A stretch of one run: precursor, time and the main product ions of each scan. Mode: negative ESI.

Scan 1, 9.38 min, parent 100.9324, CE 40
86.000  5
100.932  100

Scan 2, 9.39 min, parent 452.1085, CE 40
78.958  13
112.985  1
140.011  4
152.995  1
196.037  9
214.048  2
255.170  1
255.233  100
256.237  2

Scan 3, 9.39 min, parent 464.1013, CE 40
78.958  12
140.011  5
152.995  2
196.037  7
214.047  2
267.147  1
267.233  100
267.302  1
268.236  2

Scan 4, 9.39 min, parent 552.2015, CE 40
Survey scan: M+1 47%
78.958  100
152.994  43
167.012  16
196.893  20
217.915  23
217.958  70
217.995  32
224.859  31
429.002  21
552.205  33

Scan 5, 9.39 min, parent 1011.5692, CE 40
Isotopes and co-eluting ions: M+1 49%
78.958  74
96.968  8
152.995  100
162.036  4
253.217  18
267.232  25
546.286  24
560.300  17
1011.571  36

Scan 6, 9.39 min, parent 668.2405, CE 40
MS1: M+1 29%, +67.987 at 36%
53.066  13
78.958  25
112.984  21
115.920  33
130.943  14
196.038  16
267.232  100
464.276  82
532.262  23
635.059  14

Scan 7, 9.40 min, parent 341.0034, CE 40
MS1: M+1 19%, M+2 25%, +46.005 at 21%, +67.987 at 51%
56.994  19
216.989  29
221.148  100
236.996  23
300.990  27
320.993  23

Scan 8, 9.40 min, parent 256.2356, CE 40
50.130  9
50.525  9
57.039  10
59.445  9
72.185  15
103.240  10
217.616  100
217.643  40
256.237  64

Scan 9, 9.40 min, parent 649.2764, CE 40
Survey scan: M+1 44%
78.958  100
152.995  68
171.006  31
217.908  39
217.934  94
266.911  13
267.235  22
421.235  13
489.026  14
649.281  43

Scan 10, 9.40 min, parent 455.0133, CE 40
78.958  32
140.011  8
152.995  24
196.036  10
198.043  7
227.201  100
255.233  63
256.236  62
257.239  96
346.756  7

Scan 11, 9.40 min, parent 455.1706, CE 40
78.958  9
108.917  4
112.984  4
152.995  17
224.842  4
224.866  6
227.201  100
228.204  4
256.235  4
258.241  9

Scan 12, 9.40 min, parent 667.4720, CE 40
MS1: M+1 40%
100.933  29
115.919  100
130.943  48
152.993  24
227.200  23
251.845  19
267.234  66
361.118  19
464.280  41

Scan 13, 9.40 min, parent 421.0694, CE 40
78.958  7
110.984  5
167.010  5
185.021  3
217.777  3
253.217  100
254.221  3

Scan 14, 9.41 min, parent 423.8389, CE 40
78.958  17
110.984  8
167.010  6
169.014  3
219.117  5
227.201  31
253.217  58
254.220  48
255.223  100
256.227  5

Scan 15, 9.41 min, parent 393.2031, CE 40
78.958  15
109.963  11
110.984  13
205.885  10
215.815  10
220.131  57
225.185  100
312.992  13
325.184  25
393.208  17

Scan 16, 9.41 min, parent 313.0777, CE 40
67.979  18
74.989  28
91.021  100
167.988  15
220.109  24
224.852  26
252.989  30

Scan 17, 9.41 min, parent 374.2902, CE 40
102.955  100
262.793  34
281.145  34
302.283  35

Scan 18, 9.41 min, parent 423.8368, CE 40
78.958  16
110.984  9
167.011  7
168.013  4
169.014  3
227.201  29
253.217  58
254.220  52
255.223  100
256.226  5

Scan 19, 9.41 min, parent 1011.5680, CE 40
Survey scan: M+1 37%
78.958  86
152.995  100
219.085  38
253.216  30
267.233  31
290.894  6
546.285  20
560.303  21
922.658  6
1011.575  36

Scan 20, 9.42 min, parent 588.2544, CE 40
78.958  8
112.984  100
180.973  13
196.038  6
248.960  44
255.233  18
316.947  29
384.942  8
439.427  6
452.279  14

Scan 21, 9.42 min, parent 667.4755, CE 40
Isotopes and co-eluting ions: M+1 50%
55.923  15
112.985  20
115.919  100
130.943  48
144.880  14
196.038  13
220.036  93
267.234  43
297.804  16
464.278  20

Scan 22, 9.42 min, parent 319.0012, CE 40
74.929  46
112.984  100
114.989  86
167.010  39
214.993  41
278.987  84
298.991  46

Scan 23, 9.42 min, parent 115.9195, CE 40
99.925  31
100.925  2
115.920  100

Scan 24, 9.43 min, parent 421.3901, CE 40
78.958  8
110.984  6
167.010  8
185.021  2
218.849  2
253.217  100
253.282  1
254.220  5

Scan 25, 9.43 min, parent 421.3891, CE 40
78.958  8
110.984  6
167.010  8
185.021  2
253.217  100
253.281  1
254.221  6

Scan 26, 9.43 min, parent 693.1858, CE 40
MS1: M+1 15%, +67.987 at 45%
78.958  12
112.984  26
167.010  19
217.779  100
253.217  84
263.037  8
421.236  28
443.213  8
489.224  26
573.160  8

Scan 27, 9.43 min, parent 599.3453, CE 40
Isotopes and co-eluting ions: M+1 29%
61.987  15
78.958  30
152.995  48
227.201  13
267.233  100
270.096  9
299.267  11
449.964  10
464.278  21
599.351  39

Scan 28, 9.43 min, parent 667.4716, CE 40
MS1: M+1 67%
100.932  16
115.919  74
120.980  10
130.943  36
154.022  9
218.038  19
218.064  100
267.233  37
464.281  12
553.750  10

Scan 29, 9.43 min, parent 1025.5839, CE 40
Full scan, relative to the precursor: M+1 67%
78.958  94
152.995  100
224.852  13
227.910  7
232.215  7
253.217  17
267.232  52
560.300  26
993.560  20
1025.588  18

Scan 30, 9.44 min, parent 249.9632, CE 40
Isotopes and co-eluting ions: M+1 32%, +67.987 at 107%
79.956  67
112.984  100
113.988  90
177.202  14
205.159  15
219.113  74
219.140  44

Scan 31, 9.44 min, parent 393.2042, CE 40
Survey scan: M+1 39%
94.946  11
225.186  100
260.039  14
325.185  56
393.206  23

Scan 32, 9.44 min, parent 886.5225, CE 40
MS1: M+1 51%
78.958  28
116.055  27
119.965  27
224.848  26
253.219  47
267.233  98
421.238  50
448.747  23
464.279  100
746.358  25

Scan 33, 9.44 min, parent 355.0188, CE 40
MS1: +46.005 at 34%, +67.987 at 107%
63.875  6
75.809  7
77.704  7
87.276  8
96.427  7
138.738  8
217.792  100
303.456  10

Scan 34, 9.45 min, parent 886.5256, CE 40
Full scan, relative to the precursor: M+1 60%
78.958  22
224.873  23
253.190  19
253.219  53
267.232  98
313.089  20
421.241  34
464.277  100
492.262  18
806.117  18

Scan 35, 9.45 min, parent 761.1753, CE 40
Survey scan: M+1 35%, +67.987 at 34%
112.984  78
157.195  15
253.216  100
421.240  28
489.224  47
694.264  24

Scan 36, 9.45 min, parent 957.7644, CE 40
78.958  17
110.984  17
111.147  14
127.923  14
167.011  14
218.863  39
218.890  69
253.218  100
421.239  71

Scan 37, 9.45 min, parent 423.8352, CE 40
78.958  19
110.984  11
167.010  10
168.014  4
169.015  6
227.201  11
253.217  58
254.220  49
255.223  100
256.226  5

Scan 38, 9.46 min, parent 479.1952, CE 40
78.958  12
140.010  2
214.047  3
253.217  23
267.234  2
281.248  52
282.252  100
421.235  8
448.801  2
479.196  10

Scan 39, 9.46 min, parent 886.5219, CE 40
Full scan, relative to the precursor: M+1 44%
78.958  18
224.862  20
253.218  44
267.232  100
421.238  48
464.278  91
468.826  14

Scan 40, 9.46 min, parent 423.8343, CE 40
78.958  19
110.984  11
167.011  10
168.014  5
169.015  6
227.201  9
253.217  58
254.220  48
255.223  100
256.226  5

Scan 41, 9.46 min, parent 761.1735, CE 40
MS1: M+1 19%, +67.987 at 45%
78.958  19
110.984  16
112.984  62
167.010  16
253.217  100
296.952  20
421.235  32
429.937  17
478.722  16
489.223  58

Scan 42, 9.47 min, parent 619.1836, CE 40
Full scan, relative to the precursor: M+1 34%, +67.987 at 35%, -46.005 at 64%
78.958  57
87.876  15
123.861  15
152.995  40
164.926  28
167.010  32
218.119  100
218.146  78
373.147  24
505.187  44

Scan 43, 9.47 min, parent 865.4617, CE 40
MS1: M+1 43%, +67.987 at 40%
78.958  15
110.984  8
167.011  8
174.952  3
185.022  4
200.120  3
253.217  100
421.236  66
422.242  4
865.468  5

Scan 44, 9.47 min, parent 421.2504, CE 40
78.958  10
110.984  8
167.010  10
185.021  2
253.217  100
254.221  4

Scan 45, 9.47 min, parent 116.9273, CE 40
99.925  18
100.925  3
116.928  100

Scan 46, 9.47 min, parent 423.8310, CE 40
78.958  19
110.984  12
167.011  10
168.014  5
169.015  6
227.201  8
253.217  59
254.220  52
255.223  100
256.227  6

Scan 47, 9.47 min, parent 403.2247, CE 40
100.932  21
115.919  44
130.943  48
198.931  15
219.005  32
219.014  31
219.023  32
224.852  19
267.233  100
403.224  23

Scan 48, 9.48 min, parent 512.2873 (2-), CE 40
78.958  18
102.956  3
152.995  38
221.305  14
253.216  22
267.233  100
268.235  9
512.288  26
603.350  5
757.348  10

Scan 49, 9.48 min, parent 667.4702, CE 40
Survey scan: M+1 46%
100.933  21
115.919  100
130.943  42
218.118  17
218.143  95
267.232  14
368.710  13
412.771  11
503.099  13
633.221  11

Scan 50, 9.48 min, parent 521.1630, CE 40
78.958  9
112.984  100
180.973  14
218.131  11
218.826  6
218.849  9
218.868  5
248.960  38
316.948  12
521.163  11

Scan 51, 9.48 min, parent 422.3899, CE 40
78.958  13
110.984  9
167.010  10
168.014  3
185.022  3
253.217  28
254.221  100
254.284  1
255.223  3

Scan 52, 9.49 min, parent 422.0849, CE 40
78.958  15
110.984  12
167.011  16
168.014  3
185.021  4
253.217  93
253.282  1
254.221  100
254.285  1
255.226  2

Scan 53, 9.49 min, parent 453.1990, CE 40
78.958  6
112.984  100
180.972  19
223.150  5
224.853  3
248.960  36
255.232  6
256.236  16
316.947  3
453.204  25

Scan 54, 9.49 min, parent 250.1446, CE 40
71.041  5
112.984  35
113.988  30
228.077  6
250.144  100

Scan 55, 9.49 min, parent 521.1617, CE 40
78.958  10
112.984  100
180.972  12
193.907  4
218.129  14
218.842  6
218.864  6
248.960  41
316.946  13
521.164  10

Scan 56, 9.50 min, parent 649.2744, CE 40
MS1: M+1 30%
78.958  100
102.949  10
152.995  56
171.006  21
218.844  20
218.863  33
218.885  24
539.566  11
569.172  11
649.277  27

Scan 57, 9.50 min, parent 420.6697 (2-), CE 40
63.303  1
78.958  8
110.984  8
167.010  11
185.021  2
218.864  1
253.217  100

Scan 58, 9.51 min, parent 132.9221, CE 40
99.925  2
100.932  5
102.931  1
115.920  100
115.944  1
116.920  9
117.917  5
132.922  10

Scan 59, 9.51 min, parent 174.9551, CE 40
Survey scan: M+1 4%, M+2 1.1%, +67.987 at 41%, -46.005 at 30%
102.970  1
118.965  35
132.981  2
146.960  100
146.989  2
160.976  6
174.955  16

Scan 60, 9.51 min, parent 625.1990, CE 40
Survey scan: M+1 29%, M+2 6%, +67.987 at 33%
78.958  12
110.984  9
112.985  19
167.011  19
221.837  7
234.999  4
253.217  100
254.220  6
421.236  60
489.223  37

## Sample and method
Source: Edwardsiella tarda
Acquired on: Agilent 6470A
Preparation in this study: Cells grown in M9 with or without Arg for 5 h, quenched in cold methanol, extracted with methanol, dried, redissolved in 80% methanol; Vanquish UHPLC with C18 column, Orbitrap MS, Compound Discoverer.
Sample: treatment: exogenous L-arginine; time: 5 h; material: Bacterial cells; strain: ATCC 15947; medium: M9 minimal medium
Dataset: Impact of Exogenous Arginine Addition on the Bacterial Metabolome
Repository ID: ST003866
